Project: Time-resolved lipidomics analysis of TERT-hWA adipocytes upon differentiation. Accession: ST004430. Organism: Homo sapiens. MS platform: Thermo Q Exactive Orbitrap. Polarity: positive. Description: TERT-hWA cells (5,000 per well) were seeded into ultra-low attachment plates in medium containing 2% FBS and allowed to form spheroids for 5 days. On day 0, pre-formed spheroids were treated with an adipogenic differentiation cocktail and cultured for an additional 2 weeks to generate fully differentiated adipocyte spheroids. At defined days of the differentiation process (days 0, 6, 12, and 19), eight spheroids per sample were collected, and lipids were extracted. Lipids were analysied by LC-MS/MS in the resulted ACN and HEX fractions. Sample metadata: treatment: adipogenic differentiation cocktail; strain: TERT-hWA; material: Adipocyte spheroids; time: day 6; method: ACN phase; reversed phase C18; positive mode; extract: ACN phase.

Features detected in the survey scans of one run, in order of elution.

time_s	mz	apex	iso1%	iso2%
909	311.2205	3.2e4	-	-
912	619.5281	8.9e4	-	-
915	309.2837	4.1e4	-	-
915	310.2008	3.9e4	-	-
915	321.2057	3.4e4	-	-
917	271.0331	7.6e4	-	-
917	954.7561	4.3e4	-	-
917	267.2687	3.9e4	-	-
920	702.5369	5.0e4	-	-
920	384.3476	4.0e4	-	-
923	319.2846	4.1e4	-	-
923	390.2491	3.8e4	-	-
923	295.9428	3.6e4	-	-
925	801.6861	4.2e4	-	-
928	350.2177	5.3e4	-	-
928	538.1646	4.5e4	-	-
928	562.5206	4.0e4	-	-
928	375.2144	3.5e4	-	-
930	271.2271	4.3e4	-	-
930	630.8055	3.9e4	-	-
930	279.1210	3.8e4	-	-
930	708.8202	3.6e4	-	-
930	470.2463	3.6e4	-	-
933	304.2122	4.8e4	-	-
933	327.3818	4.5e4	-	-
933	320.2435	4.2e4	-	-
936	468.8156	3.8e4	-	-
936	353.1941	3.5e4	-	-
936	344.1859	3.2e4	-	-
939	402.8249	5.1e4	-	-
939	399.2002	3.3e4	-	-
947	378.3584	4.4e4	-	-
947	353.1574	4.2e4	-	-
947	393.2876	3.8e4	-	-
949	613.1837	4.5e4	-	-
949	280.2485	3.3e4	-	-
952	427.2462	4.4e4	-	-
952	855.8289	3.9e4	-	-
957	344.0351	5.0e4	-	-
957	278.1316	4.3e4	-	-
